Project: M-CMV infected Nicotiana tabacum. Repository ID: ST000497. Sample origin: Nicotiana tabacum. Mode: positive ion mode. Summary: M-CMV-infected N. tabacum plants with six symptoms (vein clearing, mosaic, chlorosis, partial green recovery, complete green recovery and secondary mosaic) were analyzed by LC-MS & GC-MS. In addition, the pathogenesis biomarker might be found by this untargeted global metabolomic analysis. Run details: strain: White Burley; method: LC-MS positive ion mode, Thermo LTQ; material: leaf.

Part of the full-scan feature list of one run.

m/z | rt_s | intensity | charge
317.3 | 174 | 3.9e4 | -
166.1 | 174 | 3.0e4 | -
105.2 | 174 | 2.7e4 | -
326.2 | 174 | 2.5e4 | -
227.1 | 174 | 2.1e4 | -
331.3 | 174 | 1.9e4 | -
271.3 | 174 | 1.4e4 | -
249.1 | 174 | 1.1e4 | -
80.2 | 174 | 1.0e4 | -
270.2 | 175 | 2.9e4 | -
506.2 | 175 | 2.7e4 | -
230.2 | 175 | 1.5e4 | -
507.2 | 175 | 1.5e4 | -
248.2 | 175 | 1.5e4 | -
226.2 | 175 | 1.2e4 | -
440.3 | 175 | 2.5e4 | 1
521.9 | 175 | 1.6e4 | -
239.2 | 175 | 1.4e4 | -
579.3 | 175 | 1.2e4 | 1
423.2 | 176 | 2.5e4 | 1
466.4 | 176 | 2.3e4 | 1
240.1 | 176 | 1.7e4 | -
234.1 | 176 | 1.7e4 | -
445.4 | 176 | 2.8e4 | 1
85.0 | 177 | 2.1e4 | -
94.1 | 177 | 1.3e4 | -
436.6 | 177 | 1.2e4 | -
360.3 | 177 | 2.3e4 | 1
404.2 | 177 | 1.9e4 | -
303.5 | 177 | 2.2e4 | -
212.1 | 177 | 1.5e4 | -
359.4 | 177 | 1.3e4 | -
461.5 | 177 | 1.2e4 | -
758.5 | 177 | 1.2e4 | -
214.1 | 178 | 4.9e4 | -
251.2 | 178 | 2.5e4 | -
482.5 | 178 | 2.1e4 | -
216.2 | 178 | 1.9e4 | -
506.1 | 178 | 1.5e4 | -
375.3 | 178 | 1.8e4 | -
462.2 | 178 | 1.3e4 | -
431.4 | 179 | 5.8e4 | 1
523.7 | 179 | 5.1e4 | 1
283.3 | 179 | 2.6e4 | -
318.3 | 179 | 2.0e4 | -
277.3 | 179 | 1.9e4 | -
590.8 | 179 | 1.6e4 | -
575.3 | 179 | 1.4e4 | -
705.5 | 179 | 1.4e4 | -
561.4 | 179 | 1.2e4 | -
504.4 | 179 | 1.2e4 | -
82.3 | 179 | 1.2e4 | -
588.9 | 179 | 1.0e4 | -
369.4 | 179 | 9.9e3 | -
521.5 | 179 | 4.2e4 | -
522.1 | 179 | 3.9e4 | -
275.6 | 179 | 3.1e4 | -
785.1 | 179 | 2.0e4 | 1
375.0 | 179 | 1.7e4 | -
319.0 | 179 | 1.7e4 | -
525.4 | 179 | 1.5e4 | 1
536.2 | 179 | 1.5e4 | -
576.1 | 179 | 1.5e4 | -
376.2 | 179 | 1.4e4 | -
328.0 | 179 | 1.4e4 | -
634.4 | 179 | 1.4e4 | -
532.2 | 179 | 1.3e4 | -
626.9 | 179 | 1.3e4 | -
590.2 | 179 | 1.2e4 | -
329.1 | 179 | 1.2e4 | -
788.0 | 179 | 1.1e4 | -
593.1 | 179 | 1.0e4 | -
572.0 | 179 | 1.0e4 | 1
316.6 | 180 | 2.5e4 | -
374.2 | 180 | 2.0e4 | -
438.4 | 180 | 1.6e4 | 1
315.2 | 180 | 1.6e4 | -
633.5 | 180 | 1.4e4 | -
578.8 | 180 | 1.0e4 | -
327.1 | 180 | 1.0e4 | -
502.5 | 180 | 3.3e4 | 1
231.2 | 180 | 2.6e4 | -
389.4 | 180 | 2.5e4 | -
325.3 | 180 | 1.4e4 | -
346.3 | 180 | 2.3e4 | -
188.1 | 181 | 2.5e4 | -
286.4 | 181 | 2.2e4 | -
207.2 | 181 | 2.0e4 | -
465.4 | 181 | 1.4e4 | 1
263.1 | 181 | 1.2e4 | -
330.1 | 181 | 1.0e4 | -
464.2 | 181 | 2.2e4 | -
469.4 | 181 | 1.4e4 | 1
312.2 | 181 | 1.3e4 | -
404.2 | 181 | 1.1e4 | -
415.1 | 182 | 2.1e4 | 1
313.9 | 182 | 1.9e4 | -
220.2 | 182 | 1.8e4 | -
214.1 | 182 | 1.5e4 | -
294.9 | 182 | 1.2e4 | -
142.1 | 182 | 3.7e4 | -
414.2 | 182 | 2.4e4 | -
443.5 | 182 | 2.0e4 | 1
213.1 | 182 | 1.6e4 | -
509.4 | 182 | 1.2e4 | -
307.3 | 182 | 1.2e4 | -
437.6 | 182 | 1.1e4 | -
436.4 | 182 | 1.0e4 | -
252.2 | 183 | 2.8e4 | -
343.3 | 183 | 1.6e4 | -
308.5 | 183 | 1.4e4 | -
321.1 | 183 | 1.3e4 | -
454.4 | 183 | 1.1e4 | -
383.4 | 183 | 1.0e4 | -
209.2 | 183 | 3.6e4 | -
496.4 | 183 | 2.4e4 | -
497.4 | 183 | 2.0e4 | 1
405.3 | 184 | 1.2e4 | -
462.8 | 184 | 1.1e4 | -
300.3 | 184 | 1.0e4 | -
182.1 | 184 | 4.9e4 | -
736.2 | 184 | 2.0e4 | -
370.1 | 185 | 5.3e4 | 1
162.1 | 185 | 4.5e4 | -
145.1 | 185 | 2.5e4 | -
138.1 | 185 | 2.3e4 | -
375.3 | 185 | 1.6e4 | -
540.1 | 186 | 1.2e4 | 1
315.4 | 186 | 3.0e4 | -
442.3 | 186 | 1.4e4 | -
107.0 | 186 | 1.1e4 | -
294.3 | 187 | 1.2e4 | -
596.5 | 187 | 1.1e4 | 1
266.1 | 187 | 4.8e4 | 1
218.1 | 187 | 3.8e4 | -
186.1 | 187 | 3.2e4 | -
437.3 | 187 | 1.7e4 | -
617.4 | 187 | 1.1e4 | -
347.3 | 188 | 1.5e4 | -
429.7 | 188 | 1.2e4 | -
423.3 | 188 | 5.2e4 | 1
346.3 | 188 | 3.0e4 | -
418.3 | 188 | 1.4e4 | 1
310.1 | 188 | 1.3e4 | -
222.2 | 189 | 1.4e4 | -
85.0 | 189 | 2.4e4 | -
94.1 | 189 | 1.7e4 | -
208.1 | 189 | 1.5e4 | -
191.1 | 189 | 1.3e4 | -
484.3 | 189 | 1.2e4 | -
131.1 | 189 | 1.1e4 | -
462.2 | 189 | 9.9e3 | -
257.2 | 189 | 1.7e4 | -
324.2 | 189 | 1.4e4 | -
309.2 | 189 | 1.3e4 | -
345.4 | 189 | 1.2e4 | -
233.2 | 189 | 1.1e4 | -
552.5 | 189 | 1.1e4 | -
536.6 | 190 | 3.2e4 | -
356.1 | 190 | 2.4e4 | 1
260.3 | 190 | 2.1e4 | -
390.4 | 190 | 2.1e4 | -
340.2 | 190 | 1.8e4 | -
431.5 | 190 | 1.0e4 | -
432.2 | 190 | 2.2e4 | 1
176.1 | 190 | 1.6e4 | -
355.4 | 190 | 1.3e4 | -
371.3 | 191 | 5.7e4 | 1
366.2 | 191 | 2.4e4 | 1
316.3 | 191 | 1.4e4 | -
438.5 | 191 | 1.2e4 | -
353.3 | 191 | 1.2e4 | -
250.2 | 191 | 1.0e4 | -
490.4 | 191 | 1.0e4 | -
405.3 | 191 | 2.8e4 | -
299.3 | 191 | 1.6e4 | -
302.3 | 191 | 1.6e4 | -
600.3 | 191 | 1.0e4 | -
554.1 | 192 | 5.7e4 | 1
559.4 | 192 | 3.6e4 | 1
600.6 | 192 | 1.1e4 | -
344.4 | 192 | 1.1e4 | -
688.3 | 193 | 2.7e4 | 1
517.3 | 193 | 2.2e4 | -
945.5 | 193 | 1.1e4 | 1
449.4 | 193 | 5.2e4 | -
139.1 | 193 | 4.8e4 | -
705.3 | 193 | 3.0e4 | -
348.2 | 193 | 2.4e4 | -
359.3 | 193 | 1.5e4 | -
276.1 | 193 | 1.4e4 | -
332.3 | 193 | 1.4e4 | -
255.2 | 193 | 1.2e4 | -
156.2 | 193 | 1.1e4 | -
289.3 | 193 | 1.0e4 | -
540.2 | 194 | 4.5e4 | -
434.3 | 194 | 2.8e4 | -
630.7 | 194 | 2.6e4 | -
516.4 | 194 | 1.8e4 | -
262.2 | 194 | 1.6e4 | -
298.2 | 194 | 1.4e4 | -
439.3 | 194 | 1.1e4 | -
685.7 | 194 | 2.0e4 | -
360.4 | 194 | 1.0e4 | -
426.2 | 195 | 1.1e4 | -
295.3 | 195 | 2.5e4 | -
397.1 | 195 | 1.6e4 | -
214.1 | 195 | 1.6e4 | -
468.2 | 195 | 1.4e4 | 1
405.3 | 195 | 1.3e4 | -
296.3 | 196 | 2.7e4 | -
365.4 | 196 | 1.4e4 | -
390.4 | 196 | 1.1e4 | -
550.1 | 196 | 1.1e4 | -
292.3 | 196 | 1.0e4 | -
423.3 | 196 | 2.0e4 | -
231.1 | 196 | 1.7e4 | -
491.7 | 196 | 1.4e4 | -
492.5 | 196 | 1.4e4 | -
497.3 | 196 | 1.1e4 | -
252.2 | 196 | 1.1e4 | -
482.4 | 196 | 1.5e4 | 1
461.9 | 196 | 1.4e4 | -
540.1 | 197 | 3.3e4 | 1
226.2 | 197 | 2.5e4 | -
481.4 | 197 | 1.2e4 | -
240.1 | 197 | 4.6e4 | -
222.1 | 197 | 1.2e4 | -
545.4 | 197 | 1.1e4 | -
159.1 | 198 | 5.1e4 | -
268.1 | 198 | 4.8e4 | 1
288.3 | 198 | 3.7e4 | -
462.5 | 198 | 2.5e4 | -
195.0 | 198 | 2.5e4 | -
273.2 | 198 | 1.9e4 | -
463.6 | 198 | 1.6e4 | -
438.1 | 198 | 1.2e4 | -
341.2 | 198 | 1.2e4 | -
274.2 | 198 | 1.1e4 | -
518.8 | 198 | 1.4e4 | -
644.2 | 198 | 1.2e4 | 1
225.2 | 199 | 4.2e4 | -
247.2 | 199 | 1.8e4 | -
312.3 | 199 | 1.1e4 | -
321.1 | 200 | 5.8e4 | 1
374.2 | 200 | 4.8e4 | 1
343.3 | 200 | 2.1e4 | -
441.3 | 200 | 1.1e4 | -
686.7 | 200 | 1.1e4 | -
307.2 | 201 | 3.5e4 | 1
688.3 | 201 | 3.4e4 | 1
703.6 | 201 | 1.4e4 | -
726.4 | 201 | 1.4e4 | -
429.3 | 201 | 9.9e3 | -
256.2 | 202 | 1.7e4 | -
315.3 | 202 | 1.3e4 | -
215.2 | 202 | 2.2e4 | -
685.6 | 202 | 1.2e4 | -
260.2 | 203 | 2.3e4 | -
520.2 | 203 | 1.9e4 | 1
268.2 | 203 | 1.7e4 | -
564.5 | 203 | 4.8e4 | 1
129.1 | 203 | 2.0e4 | -
258.2 | 203 | 1.5e4 | -
262.3 | 203 | 1.5e4 | -
321.2 | 203 | 4.0e4 | -
471.6 | 203 | 1.7e4 | -
229.1 | 203 | 1.6e4 | -
343.3 | 203 | 1.5e4 | -
92.1 | 203 | 1.3e4 | -
230.2 | 203 | 1.1e4 | -
272.2 | 204 | 5.1e4 | -
580.4 | 204 | 1.2e4 | -
257.3 | 204 | 1.9e4 | -
252.2 | 204 | 1.6e4 | -
538.2 | 205 | 4.2e4 | 1
357.2 | 205 | 2.2e4 | -
543.5 | 205 | 1.3e4 | 1
381.4 | 205 | 1.1e4 | -
105.1 | 205 | 3.2e4 | -
298.1 | 206 | 5.6e4 | 1
718.2 | 206 | 1.6e4 | 1
303.3 | 206 | 2.5e4 | -
233.3 | 206 | 2.0e4 | -
115.1 | 206 | 1.9e4 | -
173.1 | 207 | 3.2e4 | -
214.1 | 208 | 3.2e4 | -
175.1 | 208 | 1.9e4 | -
608.5 | 208 | 1.7e4 | 1
146.1 | 208 | 1.4e4 | -
314.1 | 208 | 1.1e4 | -
313.3 | 209 | 2.5e4 | -
378.2 | 209 | 1.3e4 | -
361.4 | 210 | 2.1e4 | -
482.2 | 210 | 1.7e4 | -
176.1 | 210 | 1.6e4 | -
487.5 | 210 | 1.2e4 | -
347.2 | 210 | 1.9e4 | -
232.1 | 210 | 1.5e4 | -
293.3 | 210 | 1.2e4 | -
342.4 | 210 | 1.2e4 | -
101.1 | 210 | 1.2e4 | -
349.3 | 210 | 1.0e4 | -
407.4 | 210 | 1.0e4 | -
116.0 | 210 | 3.7e4 | -
348.2 | 210 | 1.8e4 | -
158.2 | 210 | 1.3e4 | -
353.3 | 210 | 1.2e4 | -
351.2 | 210 | 1.2e4 | -
346.2 | 211 | 2.4e4 | -
668.0 | 211 | 1.6e4 | -
666.3 | 211 | 1.4e4 | -
326.1 | 211 | 4.9e4 | -
666.6 | 211 | 3.2e4 | -
104.0 | 211 | 1.7e4 | -
331.3 | 211 | 1.7e4 | -
580.5 | 211 | 1.6e4 | -
777.5 | 211 | 1.3e4 | 1
779.1 | 211 | 1.2e4 | -
393.4 | 211 | 1.2e4 | -
305.2 | 212 | 2.7e4 | -
292.2 | 212 | 1.4e4 | -
350.2 | 212 | 1.2e4 | -
453.3 | 213 | 1.6e4 | -
355.3 | 213 | 1.5e4 | -
216.2 | 213 | 1.4e4 | -
252.1 | 213 | 1.1e4 | -
344.3 | 213 | 3.3e4 | -
453.6 | 213 | 1.7e4 | 1
345.4 | 213 | 1.3e4 | -
652.5 | 213 | 1.4e4 | -
467.5 | 213 | 1.1e4 | -
485.5 | 214 | 2.4e4 | -
335.3 | 214 | 2.3e4 | -
468.3 | 214 | 1.8e4 | -
290.1 | 214 | 1.3e4 | -
320.3 | 214 | 1.3e4 | -
518.2 | 214 | 3.1e4 | -
178.2 | 214 | 2.7e4 | -
306.3 | 214 | 1.9e4 | -
523.6 | 214 | 1.8e4 | -
311.3 | 214 | 1.3e4 | -
480.3 | 214 | 1.3e4 | -
86.2 | 214 | 1.3e4 | -
248.3 | 214 | 1.1e4 | -
315.2 | 215 | 3.6e4 | -
329.3 | 215 | 1.9e4 | -
166.2 | 215 | 5.5e4 | -
406.2 | 215 | 2.9e4 | -
299.2 | 215 | 2.6e4 | -
358.4 | 215 | 1.6e4 | -
313.2 | 215 | 1.3e4 | -
618.3 | 215 | 1.3e4 | -
459.2 | 215 | 1.1e4 | -
891.6 | 215 | 1.1e4 | -
447.2 | 215 | 5.3e4 | -
611.6 | 215 | 4.2e4 | -
612.4 | 215 | 3.6e4 | 1
596.1 | 215 | 3.0e4 | -
338.2 | 215 | 2.4e4 | -
411.3 | 215 | 2.1e4 | -
593.2 | 215 | 2.0e4 | -
336.3 | 215 | 1.7e4 | -
221.1 | 215 | 1.6e4 | -
353.3 | 215 | 1.3e4 | -
425.4 | 215 | 1.2e4 | -
520.0 | 215 | 1.0e4 | -
165.2 | 216 | 3.8e4 | -
417.4 | 216 | 3.8e4 | -
594.2 | 216 | 3.4e4 | -
448.3 | 216 | 3.3e4 | -
220.1 | 216 | 3.3e4 | -
595.1 | 216 | 3.2e4 | -
580.3 | 216 | 3.2e4 | 1
517.0 | 216 | 2.9e4 | -
255.2 | 216 | 2.3e4 | -
449.5 | 216 | 2.3e4 | -
268.1 | 216 | 2.0e4 | -
819.6 | 216 | 1.8e4 | -
452.0 | 216 | 1.8e4 | -
419.2 | 216 | 1.7e4 | -
228.1 | 216 | 1.7e4 | -
432.6 | 216 | 1.5e4 | -
729.0 | 216 | 1.5e4 | -
356.3 | 216 | 1.5e4 | -
474.4 | 216 | 1.4e4 | -
420.5 | 216 | 1.4e4 | -
620.6 | 216 | 1.4e4 | -
350.4 | 216 | 1.1e4 | -
477.9 | 216 | 1.1e4 | -
333.2 | 216 | 1.1e4 | -
289.2 | 216 | 1.0e4 | -
415.2 | 216 | 4.6e4 | -
337.2 | 216 | 4.5e4 | -
597.2 | 216 | 3.1e4 | -
359.5 | 216 | 3.1e4 | -
316.2 | 216 | 2.9e4 | -
375.5 | 216 | 2.7e4 | -
386.2 | 216 | 2.6e4 | -
393.2 | 216 | 2.4e4 | -
